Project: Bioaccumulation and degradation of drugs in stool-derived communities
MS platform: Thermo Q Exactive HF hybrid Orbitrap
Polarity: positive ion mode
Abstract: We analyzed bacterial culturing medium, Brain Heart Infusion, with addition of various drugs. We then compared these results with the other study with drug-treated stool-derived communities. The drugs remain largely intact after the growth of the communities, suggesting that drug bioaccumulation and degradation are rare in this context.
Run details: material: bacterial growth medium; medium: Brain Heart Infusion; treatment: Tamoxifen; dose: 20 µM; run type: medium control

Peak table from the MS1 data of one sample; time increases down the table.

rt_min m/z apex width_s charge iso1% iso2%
2.26 119.0897 4.1e5 8 - - -
2.26 261.1269 3.3e5 2 - - -
2.26 273.1916 2.0e6 2 - - -
2.26 263.0247 1.5e6 2 - - -
2.26 287.1715 1.4e6 2 - - -
2.26 490.2761 1.3e6 4 - - -
2.26 157.1085 1.1e6 2 - - -
2.26 159.1241 9.7e5 2 - - -
2.26 336.1918 8.8e5 6 - - -
2.26 167.0814 6.6e5 2 - - -
2.26 288.1553 6.5e5 5 - - -
2.26 167.1179 6.3e5 2 - - -
2.26 237.1344 5.7e5 3 - - -
2.26 130.0500 5.0e5 4 - - -
2.26 86.9090 4.5e5 2 - - -
2.26 181.1085 4.2e5 2 - - -
2.26 70.0659 3.2e5 2 - - -
2.27 229.0641 4.6e6 2 - - -
2.27 141.1022 3.8e6 2 - - -
2.27 216.0978 3.6e6 3 - - -
2.27 242.1863 3.4e6 2 - - -
2.27 227.1390 3.2e6 2 - - -
2.27 408.2241 2.6e6 2 - - -
2.27 210.1005 1.9e6 1 - - -
2.27 196.0967 1.6e6 3 - - -
2.27 84.9116 1.6e6 2 - - -
2.27 199.0714 1.3e6 3 - - -
2.27 182.9851 1.2e6 3 - - -
2.27 217.1180 1.2e6 2 - - -
2.27 253.0296 1.0e6 2 - - -
2.27 110.0715 7.5e5 2 - - -
2.27 712.4137 6.8e5 3 - - -
2.27 417.2165 6.0e5 6 - - -
2.27 321.1559 5.1e5 2 - - -
2.27 302.5197 4.6e5 2 - - -
2.28 260.1428 3.2e6 2 - - -
2.28 84.0812 3.0e6 2 - - -
2.28 269.1260 1.3e6 2 - - -
2.28 215.1390 1.2e6 2 - - -
2.28 201.1235 3.6e5 2 - - -
2.28 499.1987 3.4e6 2 - - -
2.28 553.3344 2.4e6 3 1 25 -
2.28 477.2373 1.6e6 3 - - -
2.28 409.1874 1.5e6 1 - - -
2.28 591.2901 1.5e6 4 1 54 -
2.28 206.0945 1.4e6 2 - - -
2.28 515.1941 1.3e6 1 - - -
2.28 96.3098 1.1e6 2 - - -
2.28 370.1740 9.5e5 4 - - -
2.28 601.3347 9.1e5 2 - - -
2.28 268.2020 8.9e5 1 - - -
2.28 96.3116 8.5e5 2 - - -
2.28 272.1607 5.6e5 3 - - -
2.29 146.0601 4.5e6 2 - - -
2.29 210.1285 4.3e6 2 - - -
2.29 91.0545 3.6e6 2 - - -
2.29 159.0918 3.2e6 2 - - -
2.29 664.1911 3.0e6 1 - - -
2.29 130.0651 2.8e6 3 - - -
2.29 132.0809 2.1e6 2 - - -
2.29 190.0861 1.9e6 2 - - -
2.29 145.1083 1.6e6 2 - - -
2.29 93.0702 1.5e6 1 - - -
2.29 121.0779 1.4e6 2 - - -
2.29 207.1127 1.4e6 2 - - -
2.29 77.0394 1.2e6 2 - - -
2.29 354.9411 9.5e5 1 - - -
2.29 376.1379 7.9e5 1 - - -
2.30 112.8959 3.6e6 4 - - -
2.30 457.1964 3.1e6 2 - - -
2.30 484.0436 2.3e6 2 - - -
2.30 315.1817 1.7e6 2 - - -
2.30 315.9304 1.4e6 2 - - -
2.30 244.0928 1.1e6 2 - - -
2.30 545.1172 1.1e6 2 - - -
2.30 114.8929 1.1e6 3 - - -
2.30 353.1371 8.3e5 2 - - -
2.30 119.0730 8.1e5 2 - - -
2.30 117.0577 7.4e5 2 - - -
2.30 165.4841 6.5e5 1 - - -
2.30 105.0701 6.4e5 2 - - -
2.30 325.9592 4.6e6 2 - - -
2.30 282.0484 3.1e6 3 - - -
2.30 528.9942 2.2e6 2 - - -
2.30 404.1346 1.7e6 3 - - -
2.30 166.6872 1.3e6 2 - - -
2.30 165.4883 1.3e6 2 - - -
2.30 146.1651 1.3e6 6 - - -
2.30 112.0507 1.1e6 2 - - -
2.30 79.9901 8.4e5 4 - - -
2.30 317.9280 7.3e5 2 - - -
2.31 206.8859 3.5e6 2 - - -
2.31 409.9207 3.0e6 2 - - -
2.31 124.9227 2.5e6 2 - - -
2.31 411.0486 1.5e6 2 - - -
2.31 114.0914 1.5e6 5 - - -
2.31 117.1023 1.3e6 2 - - -
2.31 437.2158 1.3e6 4 - - -
2.31 394.2083 7.8e5 3 - - -
2.31 488.0959 7.4e5 2 - - -
2.31 602.3656 6.9e5 3 - - -
2.32 252.0455 1.6e6 3 - - -
2.32 471.2003 1.3e6 3 - - -
2.32 201.0887 1.1e6 3 - - -
2.32 331.1166 9.8e5 3 - - -
2.32 249.1269 8.1e5 1 - - -
2.32 208.8839 5.7e5 2 - - -
2.32 433.2444 1.8e6 3 - - -
2.32 459.8975 1.2e6 2 - - -
2.32 302.1496 1.2e6 3 - - -
2.32 544.9869 7.4e5 2 - - -
2.32 441.2342 5.2e5 2 - - -
2.33 290.8472 4.4e6 3 - - -
2.33 375.9365 4.2e6 2 - - -
2.33 265.1117 4.1e6 3 - - -
2.33 132.5283 3.1e6 2 - - -
2.33 131.6776 2.9e6 2 - - -
2.33 173.1284 2.8e6 3 - - -
2.33 427.2186 2.3e6 2 - - -
2.33 524.3077 2.1e6 3 - - -
2.33 399.2598 2.0e6 5 - - -
2.33 345.1841 1.7e6 2 - - -
2.33 292.8451 1.5e6 2 - - -
2.33 461.0256 1.5e6 2 - - -
2.33 293.9729 1.4e6 2 - - -
2.33 377.9343 1.4e6 2 - - -
2.33 301.0948 1.3e6 5 - - -
2.33 465.1745 1.2e6 2 - - -
2.33 294.2275 1.1e6 2 - - -
2.33 403.1490 9.7e5 2 - - -
2.33 131.6751 9.6e5 1 - - -
2.33 75.0322 8.1e5 3 - - -
2.33 543.8585 6.3e5 2 - - -
2.33 463.2547 5.1e5 4 - - -
2.33 87.0938 1.5e6 2 - - -
2.33 195.1604 1.5e6 3 - - -
2.33 431.2317 1.3e6 4 - - -
2.33 469.1881 1.1e6 2 - - -
2.34 209.1284 2.7e6 2 - - -
2.34 242.1611 1.6e6 4 - - -
2.34 305.0662 1.5e6 2 - - -
2.34 728.4070 7.7e5 3 - - -
2.35 391.2080 8.9e5 2 - - -
2.35 548.3068 8.2e5 2 - - -
2.35 334.1789 7.0e5 2 - - -
2.35 104.1072 4.7e5 2 - - -
2.35 586.2635 4.5e5 2 - - -
2.35 74.0605 3.6e5 4 - - -
2.36 330.1659 3.6e6 4 - - -
2.36 295.1652 2.5e6 3 1 20 -
2.36 618.2591 1.7e6 3 - - -
2.36 196.0967 1.6e6 2 - - -
2.36 230.1519 1.1e6 3 - - -
2.36 359.2287 7.9e5 3 - - -
2.36 669.3942 7.5e5 2 - - -
2.36 569.7696 7.1e5 2 2 87 -
2.36 114.0663 5.9e5 2 - - -
2.36 235.1188 5.7e5 3 - - -
2.36 445.2114 4.9e5 2 - - -
2.36 203.2231 3.9e6 3 1 12 -
2.36 711.3602 1.7e6 2 2 59 -
2.36 550.7927 1.5e6 2 2 54 -
2.36 360.1918 1.4e6 2 - - -
2.36 631.3453 1.2e6 2 - - -
2.36 765.4861 8.8e5 2 - - -
2.36 286.1398 7.9e5 3 - - -
2.36 803.4422 7.7e5 2 - - -
2.36 562.2899 6.9e5 3 - - -
2.36 88.1124 6.7e5 3 - - -
2.36 213.1233 6.6e5 2 - - -
2.36 425.2758 5.6e5 2 - - -
2.36 600.2459 5.4e5 2 - - -
2.36 141.0004 3.5e5 2 - - -
2.37 340.1633 4.5e6 2 - - -
2.37 233.0436 1.8e6 2 - - -
2.37 368.1219 1.6e6 3 - - -
2.37 588.3497 1.4e6 2 - - -
2.37 160.0968 1.3e6 2 - - -
2.37 239.1136 1.1e6 2 - - -
2.37 669.3002 7.8e5 2 - - -
2.37 397.1848 7.7e5 2 - - -
2.37 626.3081 6.0e5 3 - - -
2.38 144.1018 3.4e6 2 - - -
2.38 182.0811 2.9e6 2 - - -
2.38 360.1318 2.6e6 2 - - -
2.38 212.1393 1.9e6 2 - - -
2.38 461.2604 1.8e6 3 - - -
2.38 356.1580 1.4e6 1 - - -
2.38 270.1561 1.2e6 3 - - -
2.38 479.2973 9.2e5 2 - - -
2.38 403.2546 6.9e5 2 - - -
2.38 320.1636 4.6e6 2 - - -
2.38 313.1276 4.0e6 2 - - -
2.38 326.2074 3.8e6 4 - - -
2.38 838.4451 3.5e6 2 1 47 -
2.38 346.2342 3.0e6 3 - - -
2.38 617.3289 2.9e6 2 - - -
2.38 318.2023 2.0e6 2 - - -
2.38 87.0938 1.7e6 2 - - -
2.38 132.0883 1.3e6 1 - - -
